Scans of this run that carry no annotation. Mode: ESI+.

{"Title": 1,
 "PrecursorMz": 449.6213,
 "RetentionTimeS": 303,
 "ions": [[221.136, 1000], [177.111, 965], [133.085, 771], [243.150, 488], [199.124, 398], [102.066, 361], [438.273, 303], [265.163, 228], [146.093, 214], [155.098, 177], [232.128, 152], [124.080, 132], [285.850, 119], [309.193, 114], [274.180, 112], [175.096, 95], [314.858, 88], [188.104, 88]]}

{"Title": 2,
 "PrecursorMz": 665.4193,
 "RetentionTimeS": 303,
 "ions": [[665.418, 1000], [133.085, 281], [177.112, 210], [657.410, 169], [656.909, 168], [221.138, 68], [657.910, 66], [155.097, 65], [102.067, 65], [124.079, 63], [146.095, 57], [648.899, 51], [199.124, 35], [317.700, 35], [634.883, 35], [134.091, 34], [144.077, 31], [89.058, 29]]}

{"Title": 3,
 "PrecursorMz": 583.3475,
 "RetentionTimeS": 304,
 "ions": [[583.347, 1000], [145.049, 474], [574.836, 301], [575.336, 300], [133.085, 281], [177.113, 207], [566.333, 172], [565.827, 122], [102.067, 119], [525.330, 112], [295.689, 79], [383.737, 77], [277.128, 71], [499.795, 69], [317.705, 65], [221.143, 63], [340.714, 63], [189.080, 62]]}

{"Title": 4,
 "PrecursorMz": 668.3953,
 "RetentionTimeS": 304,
 "ions": [[665.417, 1000], [665.921, 467], [133.085, 427], [666.419, 340], [656.903, 321], [657.411, 295], [124.079, 157], [177.111, 153], [102.063, 143], [657.912, 135], [668.397, 134], [377.137, 90], [199.125, 86], [111.070, 85], [155.098, 85], [131.070, 84], [658.396, 82], [635.387, 78]]}

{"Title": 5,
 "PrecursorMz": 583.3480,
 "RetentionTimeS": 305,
 "ions": [[583.349, 1000], [145.049, 789], [133.085, 357], [177.112, 349], [574.840, 324], [524.829, 298], [565.828, 252], [566.336, 223], [575.332, 211], [233.104, 201], [124.080, 172], [525.329, 157], [155.099, 125], [111.072, 115], [575.840, 115], [189.074, 108], [146.054, 104], [131.069, 99]]}

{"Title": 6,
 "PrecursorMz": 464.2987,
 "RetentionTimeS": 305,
 "ions": [[221.138, 1000], [177.111, 813], [133.085, 742], [243.150, 406], [452.948, 362], [199.124, 334], [265.162, 269], [453.279, 256], [155.096, 234], [230.153, 181], [295.692, 161], [102.067, 160], [397.242, 141], [124.079, 137], [188.104, 130], [459.286, 123], [271.173, 123], [458.953, 122]]}

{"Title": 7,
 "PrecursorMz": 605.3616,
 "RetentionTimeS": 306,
 "ions": [[605.361, 1000], [145.049, 397], [133.085, 239], [596.846, 152], [597.355, 130], [546.840, 128], [177.111, 127], [124.079, 106], [588.344, 93], [587.841, 86], [597.853, 55], [233.099, 52], [102.066, 48], [155.098, 47], [277.124, 45], [219.125, 42], [127.040, 42], [189.076, 41]]}

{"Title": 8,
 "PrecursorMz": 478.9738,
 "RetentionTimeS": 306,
 "ions": [[177.112, 1000], [133.085, 951], [221.138, 529], [199.125, 454], [243.151, 389], [467.957, 307], [265.167, 303], [102.066, 280], [155.098, 276], [468.292, 213], [124.080, 212], [178.113, 174], [274.183, 163], [314.866, 160], [144.073, 159], [309.186, 149], [397.244, 147], [339.709, 126]]}

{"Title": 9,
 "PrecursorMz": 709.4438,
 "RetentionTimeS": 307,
 "ions": [[709.445, 1000], [133.085, 224], [700.942, 171], [177.111, 148], [701.435, 117], [155.103, 106], [175.100, 99], [702.430, 82], [144.074, 75], [131.067, 74], [701.939, 74], [134.085, 62], [124.080, 48], [221.140, 47], [199.118, 46]]}

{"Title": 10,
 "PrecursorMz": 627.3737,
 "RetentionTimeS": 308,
 "ions": [[627.374, 1000], [145.049, 490], [133.084, 423], [618.865, 253], [609.856, 190], [569.360, 147], [146.052, 137], [619.362, 129], [610.356, 101], [102.067, 87], [124.080, 74], [323.686, 73], [146.095, 71], [177.109, 70], [227.124, 68], [210.113, 65], [277.129, 63], [221.137, 61]]}

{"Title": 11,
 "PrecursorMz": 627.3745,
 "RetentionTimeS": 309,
 "ions": [[627.370, 1000], [145.049, 647], [618.862, 296], [133.085, 252], [124.079, 179], [568.848, 154], [233.100, 141], [177.114, 140], [609.855, 132], [102.068, 129], [619.358, 109], [569.354, 102], [610.355, 98], [546.845, 75], [411.745, 75], [178.112, 72], [478.276, 72], [131.075, 70]]}

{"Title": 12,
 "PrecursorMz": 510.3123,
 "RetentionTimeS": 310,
 "ions": [[133.085, 1000], [177.111, 735], [221.138, 522], [496.970, 383], [502.983, 381], [497.306, 361], [243.151, 345], [503.313, 331], [199.124, 324], [102.067, 322], [124.080, 243], [155.098, 214], [295.691, 180], [504.301, 173], [508.320, 122], [397.247, 120], [340.217, 112], [353.219, 109]]}

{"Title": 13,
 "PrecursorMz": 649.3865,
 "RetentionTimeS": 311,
 "ions": [[649.386, 1000], [145.048, 352], [133.085, 350], [177.112, 188], [640.867, 169], [146.055, 134], [631.875, 104], [632.369, 89], [102.069, 81], [590.853, 79], [243.151, 77], [277.120, 77], [146.094, 73], [134.085, 71], [233.110, 68], [642.362, 66], [189.075, 65], [221.133, 63]]}

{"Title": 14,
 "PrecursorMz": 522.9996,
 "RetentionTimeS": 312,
 "ions": [[133.086, 1000], [177.110, 837], [517.326, 554], [221.137, 525], [102.066, 409], [517.658, 333], [517.988, 324], [199.121, 291], [124.078, 276], [155.096, 241], [511.984, 224], [265.164, 221], [243.150, 220], [144.074, 173], [518.983, 172], [117.089, 169], [353.217, 162], [523.001, 149]]}

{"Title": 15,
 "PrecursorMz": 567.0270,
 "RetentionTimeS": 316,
 "ions": [[133.085, 1000], [561.352, 917], [561.686, 712], [177.111, 453], [562.017, 411], [567.026, 381], [102.068, 317], [555.675, 261], [124.080, 250], [556.007, 240], [221.137, 229], [556.341, 207], [243.153, 189], [300.192, 175], [562.354, 153], [563.341, 153], [146.093, 152], [199.128, 132]]}

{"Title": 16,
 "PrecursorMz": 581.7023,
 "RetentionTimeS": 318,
 "ions": [[133.085, 1000], [576.025, 695], [576.366, 521], [581.699, 503], [102.066, 465], [576.695, 434], [177.111, 330], [124.080, 295], [221.139, 289], [570.684, 258], [265.162, 235], [578.010, 233], [570.345, 198], [577.683, 178], [577.025, 172], [146.092, 162], [199.127, 158], [571.359, 152]]}

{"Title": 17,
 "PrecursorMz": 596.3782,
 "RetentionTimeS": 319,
 "ions": [[133.085, 1000], [591.037, 714], [590.699, 485], [596.377, 453], [177.113, 414], [102.067, 374], [124.080, 302], [591.369, 272], [221.139, 232], [146.095, 201], [585.027, 185], [591.707, 175], [585.364, 137], [134.089, 129], [305.864, 122], [353.220, 109], [155.095, 107], [265.162, 107]]}

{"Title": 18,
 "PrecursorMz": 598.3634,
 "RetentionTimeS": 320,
 "ions": [[596.379, 1000], [590.701, 790], [133.086, 761], [596.712, 577], [591.037, 562], [177.111, 507], [221.137, 411], [591.701, 309], [591.366, 301], [243.152, 236], [199.121, 200], [592.352, 175], [102.067, 170], [317.702, 168], [585.020, 167], [593.016, 154], [265.166, 149], [124.080, 136]]}

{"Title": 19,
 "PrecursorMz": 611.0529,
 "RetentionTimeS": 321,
 "ions": [[605.714, 1000], [133.086, 863], [611.052, 776], [605.380, 730], [124.080, 560], [606.044, 444], [177.111, 436], [102.066, 372], [146.092, 255], [155.099, 173], [221.137, 173], [600.365, 164], [199.121, 150], [175.098, 147], [230.152, 138], [606.378, 126], [131.067, 118], [295.690, 113]]}

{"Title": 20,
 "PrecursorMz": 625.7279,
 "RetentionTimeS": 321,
 "ions": [[625.729, 1000], [620.053, 916], [177.112, 685], [133.087, 621], [620.722, 610], [620.386, 603], [295.689, 233], [124.079, 229], [102.068, 206], [155.097, 154], [265.163, 151], [621.056, 144], [221.137, 136], [621.697, 130], [178.117, 129], [622.042, 129], [117.091, 127], [146.094, 124]]}

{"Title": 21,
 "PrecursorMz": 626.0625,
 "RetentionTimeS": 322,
 "ions": [[626.063, 1000], [133.085, 633], [620.387, 558], [620.051, 488], [177.112, 458], [124.079, 294], [620.718, 252], [155.100, 200], [221.139, 193], [102.067, 168], [317.703, 156], [131.070, 128], [621.057, 126], [622.046, 116], [117.088, 115], [614.381, 98], [175.098, 94], [615.044, 92]]}

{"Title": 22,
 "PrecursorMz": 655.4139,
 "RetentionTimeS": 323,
 "ions": [[655.414, 1000], [133.086, 654], [649.403, 589], [649.738, 529], [102.067, 486], [177.112, 365], [124.078, 241], [650.078, 212], [155.099, 191], [221.138, 155], [134.089, 154], [146.092, 146], [131.071, 137], [651.049, 125], [651.381, 121], [644.059, 116], [652.630, 111], [199.128, 87]]}

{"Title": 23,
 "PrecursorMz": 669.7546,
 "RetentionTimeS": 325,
 "ions": [[669.757, 1000], [133.085, 921], [177.113, 617], [664.079, 343], [155.099, 299], [664.419, 289], [124.080, 198], [221.138, 170], [146.092, 164], [349.896, 145], [664.748, 131], [295.692, 123], [102.067, 121], [175.099, 121], [306.204, 110], [665.080, 110], [665.410, 110], [265.173, 100]]}

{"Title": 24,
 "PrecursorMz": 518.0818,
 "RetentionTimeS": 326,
 "ions": [[133.086, 1000], [177.111, 756], [221.139, 748], [199.126, 334], [243.150, 235], [102.067, 230], [265.162, 219], [314.862, 210], [124.080, 201], [155.100, 184], [295.693, 175], [146.093, 174], [270.838, 141], [509.571, 140], [305.863, 138], [339.716, 138], [252.164, 130], [309.193, 128]]}

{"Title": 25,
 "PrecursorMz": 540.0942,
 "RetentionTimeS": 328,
 "ions": [[177.111, 1000], [133.085, 911], [102.067, 541], [221.137, 455], [124.081, 364], [265.165, 363], [535.839, 319], [295.690, 304], [531.581, 295], [243.148, 280], [199.125, 259], [155.097, 244], [535.590, 203], [146.093, 191], [252.168, 164], [531.327, 157], [131.071, 154], [317.701, 153]]}

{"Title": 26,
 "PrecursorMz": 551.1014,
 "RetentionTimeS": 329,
 "ions": [[133.086, 1000], [177.111, 627], [221.137, 436], [124.080, 412], [102.068, 349], [146.094, 287], [243.149, 264], [155.099, 262], [199.122, 244], [542.336, 237], [547.097, 196], [314.862, 182], [309.190, 168], [295.689, 161], [265.164, 158], [546.594, 136], [300.187, 128], [168.104, 118]]}

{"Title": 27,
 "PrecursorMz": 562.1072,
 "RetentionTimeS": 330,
 "ions": [[133.085, 1000], [177.112, 684], [102.067, 459], [199.123, 376], [221.139, 360], [124.081, 289], [558.103, 284], [553.341, 252], [557.850, 240], [243.150, 190], [285.850, 176], [557.599, 166], [314.866, 159], [553.586, 158], [146.093, 151], [559.090, 139], [155.099, 138], [166.088, 136]]}

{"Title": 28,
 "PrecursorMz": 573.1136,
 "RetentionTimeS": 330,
 "ions": [[133.085, 1000], [177.111, 686], [568.607, 685], [102.066, 545], [221.137, 448], [569.109, 448], [568.859, 391], [199.124, 346], [155.099, 345], [124.081, 323], [564.355, 306], [564.595, 277], [295.685, 250], [314.864, 231], [564.852, 218], [265.164, 213], [243.149, 205], [300.192, 195]]}

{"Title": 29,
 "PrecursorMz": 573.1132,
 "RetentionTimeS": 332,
 "ions": [[133.086, 1000], [102.067, 768], [124.079, 439], [177.112, 338], [221.138, 298], [568.604, 257], [265.164, 243], [146.094, 205], [569.112, 200], [243.150, 195], [568.855, 190], [295.688, 185], [300.190, 166], [155.099, 159], [199.125, 145], [309.187, 142], [569.347, 139], [168.104, 135]]}

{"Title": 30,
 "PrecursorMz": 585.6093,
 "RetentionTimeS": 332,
 "ions": [[133.085, 1000], [177.111, 881], [579.865, 602], [580.110, 515], [579.614, 463], [221.137, 437], [124.080, 389], [102.066, 323], [265.163, 293], [155.098, 283], [243.152, 278], [583.871, 274], [580.363, 271], [575.355, 261], [295.689, 224], [199.124, 224], [575.602, 199], [580.612, 179]]}

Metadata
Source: Homo sapiens
Acquired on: maXis
Study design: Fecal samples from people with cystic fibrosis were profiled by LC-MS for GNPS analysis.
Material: feces
Clinical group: cystic fibrosis
Project: CF Fecal study
MassIVE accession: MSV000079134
